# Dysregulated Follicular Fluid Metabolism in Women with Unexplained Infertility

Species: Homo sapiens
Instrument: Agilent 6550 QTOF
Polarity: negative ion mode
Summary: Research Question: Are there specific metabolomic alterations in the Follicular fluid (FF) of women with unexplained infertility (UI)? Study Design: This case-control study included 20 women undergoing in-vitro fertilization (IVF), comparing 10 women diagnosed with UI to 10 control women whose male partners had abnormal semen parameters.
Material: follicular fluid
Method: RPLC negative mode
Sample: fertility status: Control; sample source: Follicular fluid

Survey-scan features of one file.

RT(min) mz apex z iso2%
10.23 615.3593 4.0e3 - -
10.30 593.4690 3.7e5 1 -
10.30 501.3855 5.5e4 1 -
10.30 547.4256 3.5e4 1 -
10.30 615.4479 1.6e4 1 -
10.30 489.2684 4.1e3 - -
10.30 485.2746 4.0e3 - -
10.30 669.5157 4.0e3 - -
10.36 595.4843 4.7e5 1 7
10.36 473.2742 1.4e5 1 5
10.36 503.3999 3.4e4 1 -
10.36 617.4627 2.0e4 1 -
10.36 605.4639 4.3e3 - -
10.44 573.4425 1.3e5 1 -
10.44 549.4423 8.3e4 1 -
10.44 569.4654 2.1e4 1 -
10.44 483.3737 1.6e4 1 -
10.44 571.4261 1.3e4 1 -
10.44 505.4134 1.0e4 1 -
10.44 687.4323 9.5e3 1 -
10.44 587.4192 4.8e3 - -
10.44 479.3970 4.2e3 - -
10.49 575.4580 2.0e5 1 -
10.49 529.4157 3.1e4 1 -
10.49 611.4300 7.8e3 - -
10.49 525.4363 4.5e3 - -
10.59 577.4723 1.0e5 1 22
10.59 551.4571 6.5e4 1 10
10.59 531.4301 1.9e4 1 -
10.59 896.5696 8.3e3 1 47
10.64 734.5229 1.3e4 - -
10.64 707.4760 1.1e4 1 -
10.64 511.4044 1.0e4 - -
10.64 717.5042 9.4e3 1 -
10.64 633.4946 7.4e3 1 -
10.64 583.4797 5.7e3 - -
10.64 624.4063 4.7e3 1 -
10.64 657.4805 4.2e3 - -
10.72 557.4481 3.0e5 1 -
10.72 709.4928 8.1e4 1 36
10.72 719.5213 6.7e4 1 -
10.72 659.5001 2.1e4 1 -
10.72 609.4949 1.3e4 1 -
10.72 635.5108 1.1e4 1 -
10.72 533.4443 8.6e3 1 -
10.72 645.4740 7.4e3 1 -
10.72 636.4500 5.1e3 - -
10.72 626.4153 4.4e3 - -
10.79 735.5102 1.6e5 1 -
10.79 745.5360 1.4e5 - -
10.79 559.4618 1.1e5 1 -
10.79 685.5160 3.0e4 1 -
10.79 733.5330 1.2e4 - -
10.79 535.4608 7.5e3 1 -
10.79 671.4856 6.8e3 1 -
10.79 951.5578 5.7e3 1 60
10.79 761.5223 5.5e3 - -
10.86 737.5236 3.5e5 1 36
10.86 571.4868 8.0e4 - -
10.86 687.5324 6.4e4 1 10
10.86 561.4766 4.5e4 1 -
10.86 611.5130 4.3e4 1 9
10.86 762.4958 3.8e4 1 -
10.86 647.4891 2.9e4 1 34
10.86 537.4770 1.4e4 1 -
10.86 714.4948 1.3e4 1 -
10.86 637.5260 1.3e4 1 -
10.86 673.5043 1.2e4 1 -
10.86 555.3756 5.4e3 - -
10.86 797.4853 4.7e3 - -
10.86 799.5191 4.0e3 - -
10.92 747.5479 3.4e5 - -
10.92 746.5083 1.0e5 - -
10.92 599.5176 7.1e4 1 36
10.92 749.5339 5.2e4 - -
10.92 722.5015 4.7e4 - -
10.92 723.5075 3.6e4 1 -
10.92 769.5053 3.4e4 1 57
10.92 764.5072 1.9e4 - -
10.92 800.5287 1.3e4 1 -
10.92 563.4918 1.2e4 - -
10.92 824.5302 9.1e3 1 -
10.92 698.4999 9.0e3 1 -
10.92 814.5034 7.8e3 - -
10.92 788.5063 5.8e3 - -
10.92 587.4313 4.8e3 - -
10.96 465.2953 2.3e4 1 -
10.96 772.5146 2.2e4 - -
10.96 721.5037 2.0e4 - -
10.96 842.6105 1.1e4 1 -
10.96 651.4649 4.7e3 - -
10.96 700.5139 4.7e3 - -
11.04 750.5310 6.5e4 1 19
11.04 766.5251 6.0e4 1 20
11.04 844.6256 3.4e4 - -
11.04 818.6116 3.3e4 1 41
11.04 680.5610 2.6e4 1 -
11.04 790.5218 2.5e4 - -
11.04 729.5093 1.2e4 1 56
11.04 653.4759 6.2e3 - -
11.04 509.3209 5.9e3 1 -
11.04 716.5087 5.7e3 - -
11.04 629.4779 4.6e3 - -
11.11 826.5476 1.6e5 1 -
11.11 816.5188 1.1e5 1 68
11.11 850.5461 5.7e4 1 -
11.11 682.5768 5.6e4 1 -
11.11 742.5259 4.0e4 1 22
11.11 840.5177 3.7e4 1 65
11.11 774.5300 3.2e4 1 52
11.11 656.5601 1.6e4 - -
11.11 658.5642 6.3e3 - -
11.11 655.4878 5.2e3 - -
11.11 493.3265 4.7e3 - -
11.11 507.3400 4.0e3 - -
11.11 700.5867 4.0e3 - -
11.18 802.5480 2.9e5 1 -
11.18 792.5198 1.8e5 1 49
11.18 670.5784 9.2e3 - -
11.18 810.5401 6.7e3 1 -
11.18 769.6086 4.2e3 - -
11.23 828.5602 8.3e4 1 -
11.23 833.5050 5.1e4 1 -
11.23 857.5050 4.3e4 1 -
11.23 859.5179 2.6e4 1 -
11.23 686.5928 1.8e4 - -
11.23 778.5473 1.3e4 1 26
11.23 881.5035 9.8e3 1 -
11.23 812.5604 8.0e3 1 41
11.23 786.5415 4.2e3 1 -
11.34 835.5189 2.8e4 1 -
11.34 796.5313 2.0e4 1 -
11.34 883.5177 1.5e4 1 -
11.34 838.5738 6.7e3 1 -
11.40 885.5366 3.3e5 1 19
11.40 861.5361 1.5e5 1 18
11.40 854.5771 6.9e4 1 -
11.40 844.5479 5.3e4 1 63
11.40 909.5338 1.9e4 1 -
11.40 878.5741 1.4e4 1 38
11.40 868.5452 1.1e4 1 -
11.40 867.6151 4.8e3 1 -
11.40 871.5403 3.9e3 - -
11.49 830.5777 1.3e5 1 19
11.49 820.5478 9.0e4 1 41
11.49 834.6891 1.5e4 - -
11.49 836.7022 1.3e4 1 -
11.49 770.5507 8.4e3 1 23
11.49 840.5937 6.4e3 1 -
11.49 838.7135 6.3e3 - -
11.49 810.6897 4.4e3 - -
11.55 803.6110 8.8e3 - -
11.55 793.5818 8.0e3 - -
11.63 845.6128 3.3e4 - -
11.63 829.6243 2.0e4 - -
11.63 944.8003 1.1e4 - -
11.69 855.6410 3.0e4 1 -
11.69 819.5965 1.9e4 - -
11.69 946.8133 1.6e4 1 50
11.87 857.6578 4.3e4 1 -
11.87 821.6080 2.6e4 - -
11.87 831.6393 1.8e4 - -
11.87 797.6355 5.7e3 - -
11.92 847.6293 6.4e4 1 -
11.92 823.6072 1.0e4 - -
11.99 835.6267 8.3e3 1 43
12.04 218.0248 5.9e3 - -
12.04 219.0188 5.1e3 - -
12.13 859.6716 1.7e4 1 15
12.19 960.7241 7.3e3 1 48
12.19 984.7241 5.0e3 1 -
12.24 849.6405 4.2e4 1 30
12.24 986.7383 7.6e3 1 -
12.26 988.7546 8.3e3 1 36
12.40 852.6463 5.6e3 1 -
12.46 905.5817 4.6e3 1 -
12.54 907.5937 6.1e3 1 63
12.65 831.6428 4.4e3 - -
12.71 599.5164 1.4e4 1 -
12.95 246.9909 4.0e3 - -
13.10 571.4857 1.6e4 - -
13.10 191.0121 4.0e3 - -
13.14 230.9828 4.1e3 - -
13.23 572.4885 6.3e3 - -
13.31 240.9858 4.1e3 - -
13.36 290.9881 4.1e3 - -
13.36 268.9901 4.0e3 - -
13.41 322.9899 4.9e3 - -
13.41 298.9916 4.9e3 - -
13.41 342.9871 4.2e3 - -
13.48 573.4828 6.1e3 1 -
13.48 416.9919 4.1e3 - -
13.53 601.5145 5.0e3 - -
13.60 246.9915 4.3e3 - -
13.60 314.9859 4.3e3 - -
13.68 850.5462 6.6e3 - -
13.74 583.2442 7.3e3 - -
13.89 336.9872 4.6e3 - -
13.89 320.9876 3.9e3 - -
14.03 742.5242 4.8e3 - -
